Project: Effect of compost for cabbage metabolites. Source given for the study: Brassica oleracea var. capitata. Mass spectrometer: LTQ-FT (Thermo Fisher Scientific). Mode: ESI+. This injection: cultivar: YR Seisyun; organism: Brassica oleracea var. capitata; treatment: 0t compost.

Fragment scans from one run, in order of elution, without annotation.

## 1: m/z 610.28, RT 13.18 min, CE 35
> 40 %: m/z 397.21	448.17
10–40 %: m/z 195.14	365.23	368.13	398.28	436.13	449.19	577.25	578.25
≤ 10 %: m/z 174.09	236.18	348.17	366.28	369.29	434.17	437.29	592.18

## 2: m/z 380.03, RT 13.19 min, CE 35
> 40 %: m/z 311.97

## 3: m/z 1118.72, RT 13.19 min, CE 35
> 40 %: m/z 811.38

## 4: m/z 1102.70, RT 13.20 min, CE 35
> 40 %: m/z 665.29	666.31
10–40 %: m/z 485.32	486.26	647.28	648.41	892.48	1043.46	1044.48	1083.63	1084.58
≤ 10 %: m/z 339.30	504.11	514.27	607.25	608.30	891.69	971.56

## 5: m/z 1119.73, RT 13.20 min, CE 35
> 40 %: m/z 1062.96

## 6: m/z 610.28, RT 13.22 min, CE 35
> 40 %: m/z 397.24	448.19
10–40 %: m/z 195.14	365.20	368.15	398.23	436.14	449.22	577.32
≤ 10 %: m/z 174.12	224.15	236.19	366.18	369.22	434.26	437.20	578.28	592.31

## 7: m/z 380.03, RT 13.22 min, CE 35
> 40 %: m/z 311.95

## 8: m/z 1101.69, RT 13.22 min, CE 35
> 40 %: m/z 665.29
10–40 %: m/z 485.29	647.31	1043.41	1083.61
≤ 10 %: m/z 339.24	372.25	391.13	486.29	504.26	536.31	598.15	607.29	745.45	891.36	892.31	970.51	988.38

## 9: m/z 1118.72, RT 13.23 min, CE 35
> 40 %: m/z 1079.17	1101.44
10–40 %: m/z 975.12

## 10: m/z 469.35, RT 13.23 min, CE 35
> 40 %: m/z 340.24	364.08	412.81	451.09	452.24
10–40 %: m/z 179.11	184.31	213.21	244.01	293.27	333.17	353.23	353.95	397.69	423.31	424.99	428.07	446.37

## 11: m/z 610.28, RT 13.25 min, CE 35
> 40 %: m/z 397.27	448.21
10–40 %: m/z 195.10	365.21	368.14	398.30	436.11	449.23	577.28
≤ 10 %: m/z 174.13	224.16	236.25	366.24	369.23	434.18	437.23	578.37	592.35

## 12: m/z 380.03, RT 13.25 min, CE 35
> 40 %: m/z 311.95
≤ 10 %: m/z 311.02

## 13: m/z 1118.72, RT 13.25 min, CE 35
> 40 %: m/z 491.39	869.14	876.82	1098.34

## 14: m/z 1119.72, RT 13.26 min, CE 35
> 40 %: m/z 816.45	887.00

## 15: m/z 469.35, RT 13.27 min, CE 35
> 40 %: m/z 412.41	451.22
10–40 %: m/z 281.01	326.14	337.36	340.06	361.34	395.33	437.65	445.03	446.20	452.31	460.06
≤ 10 %: m/z 211.22	310.52	322.02	368.28	388.28

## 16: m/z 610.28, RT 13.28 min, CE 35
> 40 %: m/z 397.29	448.24
10–40 %: m/z 195.08	365.23	368.18	398.29	436.14	449.24	577.26
≤ 10 %: m/z 174.18	224.20	236.22	366.22	369.26	434.12	437.26	578.31	592.21

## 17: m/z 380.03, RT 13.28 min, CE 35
> 40 %: m/z 311.96

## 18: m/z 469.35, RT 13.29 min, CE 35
> 40 %: m/z 339.98	412.32	451.08
10–40 %: m/z 221.11	226.08	301.02	336.04	337.16	369.32	376.18	379.17	403.05	405.58	424.39	425.26	427.91	452.23	459.79

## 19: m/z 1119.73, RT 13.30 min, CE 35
> 40 %: m/z 492.23	910.45	1035.03	1061.77

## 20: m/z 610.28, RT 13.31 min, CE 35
> 40 %: m/z 397.27	448.24
10–40 %: m/z 195.18	365.21	368.21	398.27	436.14	449.22	577.28
≤ 10 %: m/z 174.15	224.19	236.29	366.27	434.24	435.33	437.13	578.31	592.39

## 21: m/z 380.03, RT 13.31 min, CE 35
> 40 %: m/z 311.95

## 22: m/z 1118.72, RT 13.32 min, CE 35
> 40 %: m/z 986.81	1068.46
10–40 %: m/z 1018.23

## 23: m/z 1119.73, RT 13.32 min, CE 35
> 40 %: m/z 487.73	825.15
10–40 %: m/z 786.25	962.64

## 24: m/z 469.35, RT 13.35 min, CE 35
> 40 %: m/z 340.15	369.15	411.80	438.91	451.03	451.85
10–40 %: m/z 193.11	204.33	214.27	227.61	236.97	353.31	354.05	376.39	403.67	413.45	456.07	460.21

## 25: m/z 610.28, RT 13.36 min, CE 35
> 40 %: m/z 397.22	448.16
10–40 %: m/z 195.14	365.23	368.17	398.24	436.19	449.18	577.30
≤ 10 %: m/z 174.11	224.15	236.19	366.19	369.33	434.22	437.22	578.29	592.27

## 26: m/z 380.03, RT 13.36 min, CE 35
> 40 %: m/z 312.10
≤ 10 %: m/z 311.46

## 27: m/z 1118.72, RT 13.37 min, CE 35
> 40 %: m/z 1019.37	1100.70

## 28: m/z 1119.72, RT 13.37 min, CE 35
> 40 %: m/z 392.25	722.49	788.23	987.29

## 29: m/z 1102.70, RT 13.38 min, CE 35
> 40 %: m/z 665.29	666.33	1084.67
10–40 %: m/z 485.35	486.34	647.29	648.27	892.49	971.57	1044.47
≤ 10 %: m/z 339.30	487.25	504.33	607.05	608.15	893.45	989.43	1083.88

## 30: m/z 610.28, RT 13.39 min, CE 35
> 40 %: m/z 397.28	448.21
10–40 %: m/z 195.12	365.26	368.17	398.28	436.13	449.22	577.27
≤ 10 %: m/z 224.25	236.14	348.23	366.26	369.23	434.18	437.26	578.43	592.23

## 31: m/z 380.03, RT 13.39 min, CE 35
> 40 %: m/z 311.93

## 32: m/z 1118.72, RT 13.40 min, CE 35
> 40 %: m/z 839.14	932.10	1068.84
10–40 %: m/z 592.19

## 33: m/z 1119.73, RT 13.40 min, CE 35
> 40 %: m/z 1101.86
10–40 %: m/z 406.61
≤ 10 %: m/z 1031.95

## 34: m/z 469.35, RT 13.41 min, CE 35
> 40 %: m/z 306.45	307.73	340.18	412.62	451.06
10–40 %: m/z 176.30	179.21	204.23	353.96	361.29	363.91	364.92	413.37	424.25	425.14	428.22	449.05	459.78

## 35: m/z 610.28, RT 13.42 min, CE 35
> 40 %: m/z 397.24	448.20
10–40 %: m/z 195.13	365.23	368.24	398.23	436.11	449.19	577.29
≤ 10 %: m/z 174.23	236.19	366.18	369.27	434.26	437.17	578.30	591.24	592.29

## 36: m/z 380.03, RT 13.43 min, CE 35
> 40 %: m/z 311.94

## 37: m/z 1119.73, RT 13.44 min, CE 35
> 40 %: m/z 498.47	1022.04

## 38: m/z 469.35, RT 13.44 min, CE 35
> 40 %: m/z 340.21	412.58	451.00
10–40 %: m/z 179.07	307.12	325.75	337.47	388.20	393.34	404.85	406.32	408.64	438.77	452.10	460.34
≤ 10 %: m/z 336.23	366.25	446.27

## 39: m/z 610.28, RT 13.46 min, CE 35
> 40 %: m/z 397.27	448.24
10–40 %: m/z 195.18	365.29	368.22	398.28	436.23	449.25	577.25	578.33
≤ 10 %: m/z 174.22	196.12	224.28	236.12	366.26	434.29	437.25	592.35

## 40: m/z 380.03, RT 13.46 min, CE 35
> 40 %: m/z 311.96

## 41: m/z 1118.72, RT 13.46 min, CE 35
> 40 %: m/z 920.92
10–40 %: m/z 978.02	991.43

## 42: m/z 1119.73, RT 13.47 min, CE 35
> 40 %: m/z 799.76	1086.88

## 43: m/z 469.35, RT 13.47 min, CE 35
> 40 %: m/z 340.24	451.14
10–40 %: m/z 178.97	244.50	272.91	279.34	308.12	315.21	335.43	355.83	370.95	377.12	412.24	413.16	423.09	460.87
≤ 10 %: m/z 337.40	390.94

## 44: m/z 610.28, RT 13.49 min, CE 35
> 40 %: m/z 397.20	448.19
10–40 %: m/z 195.08	365.23	368.14	398.25	436.11	449.18	577.28
≤ 10 %: m/z 174.22	224.19	236.14	366.24	369.20	437.24	578.27	591.17	592.19

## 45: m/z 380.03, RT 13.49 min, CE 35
> 40 %: m/z 311.90

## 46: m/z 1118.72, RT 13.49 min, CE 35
> 40 %: m/z 962.40	985.98	1005.45
10–40 %: m/z 1038.78

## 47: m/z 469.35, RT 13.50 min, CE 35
> 40 %: m/z 339.95	451.04
10–40 %: m/z 220.11	245.20	254.16	255.06	255.85	267.35	289.17	335.80	338.06	369.88	388.95	407.25	412.30	455.11
≤ 10 %: m/z 362.89	408.29

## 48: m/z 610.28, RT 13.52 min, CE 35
> 40 %: m/z 397.27	448.18
10–40 %: m/z 195.14	365.25	368.21	398.25	436.14	449.29	577.31
≤ 10 %: m/z 174.21	236.20	336.27	348.32	366.29	437.17	578.40	591.29	592.30

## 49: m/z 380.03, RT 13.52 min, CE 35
> 40 %: m/z 311.91

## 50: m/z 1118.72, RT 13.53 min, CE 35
> 40 %: m/z 1054.09
10–40 %: m/z 824.17

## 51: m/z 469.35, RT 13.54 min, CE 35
> 40 %: m/z 308.19	340.19	394.11	423.27	425.17	437.82	450.86
10–40 %: m/z 179.16	235.23	350.23	353.35	367.11	383.29	406.57	441.10	452.11	454.25	464.60

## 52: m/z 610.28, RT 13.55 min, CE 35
> 40 %: m/z 397.23	448.20	449.22
10–40 %: m/z 195.08	365.25	398.25	436.16	577.31	578.32
≤ 10 %: m/z 196.24	224.15	236.13	366.26	368.11	369.25	434.22	437.28	592.39

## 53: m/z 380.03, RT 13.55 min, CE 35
> 40 %: m/z 311.90

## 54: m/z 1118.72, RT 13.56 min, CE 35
> 40 %: m/z 751.79
10–40 %: m/z 1003.69

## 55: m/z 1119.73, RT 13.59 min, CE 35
> 40 %: m/z 662.14	691.95	840.82	1074.15
10–40 %: m/z 1101.56

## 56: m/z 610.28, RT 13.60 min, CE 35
> 40 %: m/z 397.23	448.23
10–40 %: m/z 195.09	365.23	368.13	398.25	436.12	449.19	577.29
≤ 10 %: m/z 174.16	224.16	236.14	366.15	369.28	434.22	437.25	578.31	592.26

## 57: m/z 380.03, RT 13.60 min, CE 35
> 40 %: m/z 311.92

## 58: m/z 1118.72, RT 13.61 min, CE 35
> 40 %: m/z 956.20	1004.71

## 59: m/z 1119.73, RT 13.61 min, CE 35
> 40 %: m/z 574.31	833.09	891.51	931.14
10–40 %: m/z 654.36

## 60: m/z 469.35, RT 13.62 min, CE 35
> 40 %: m/z 340.17
10–40 %: m/z 162.01	394.26	412.94	421.28	425.24	438.83	451.06
≤ 10 %: m/z 179.04	301.01	306.95	313.76	322.22	376.28	380.38	407.40	412.24	427.33

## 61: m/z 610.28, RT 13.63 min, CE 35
> 40 %: m/z 397.27	398.38	448.19	449.25
10–40 %: m/z 195.17	365.21	436.13	577.25	578.31
≤ 10 %: m/z 224.26	236.21	348.25	366.30	368.22	369.27	434.28	437.23	592.27

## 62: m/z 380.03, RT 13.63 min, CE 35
> 40 %: m/z 311.95

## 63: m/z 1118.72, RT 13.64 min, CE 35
> 40 %: m/z 1005.38

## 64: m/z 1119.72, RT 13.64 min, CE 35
> 40 %: m/z 887.92	1037.48	1060.18

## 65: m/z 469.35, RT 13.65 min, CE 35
> 40 %: m/z 340.05	370.52	387.43	408.44
10–40 %: m/z 264.23	350.23	356.06	365.21	388.53	393.05	409.04	419.90	422.57	424.61	427.77	441.08	450.81	457.14

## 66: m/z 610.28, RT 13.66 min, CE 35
> 40 %: m/z 397.23	448.23
10–40 %: m/z 195.06	365.24	368.20	398.25	436.15	449.22	577.31
≤ 10 %: m/z 174.05	236.16	366.27	369.27	434.19	437.24	578.35	591.32	592.25

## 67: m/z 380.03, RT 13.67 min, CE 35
> 40 %: m/z 311.94

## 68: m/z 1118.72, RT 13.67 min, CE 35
> 40 %: m/z 459.59	665.43	936.51

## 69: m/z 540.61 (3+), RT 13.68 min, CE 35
> 40 %: m/z 267.25	347.63	377.44	378.92	407.14	476.79	480.64	522.35	526.56	680.43	709.97	736.37	744.89
10–40 %: m/z 276.84	312.65	411.29	501.41	956.60

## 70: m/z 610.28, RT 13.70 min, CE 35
> 40 %: m/z 397.26	448.22
10–40 %: m/z 195.18	365.28	368.20	398.31	436.14	449.23	577.31
≤ 10 %: m/z 174.15	224.26	236.19	366.31	369.34	434.14	437.29	578.27	592.27

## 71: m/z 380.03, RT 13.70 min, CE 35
> 40 %: m/z 311.97

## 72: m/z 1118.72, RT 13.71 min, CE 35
> 40 %: m/z 407.40	869.64	1082.60
10–40 %: m/z 908.51

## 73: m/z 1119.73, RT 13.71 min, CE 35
> 40 %: m/z 971.61
10–40 %: m/z 776.07

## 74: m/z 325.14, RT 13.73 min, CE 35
> 40 %: m/z 146.17	307.91
10–40 %: m/z 268.20	269.23	307.16
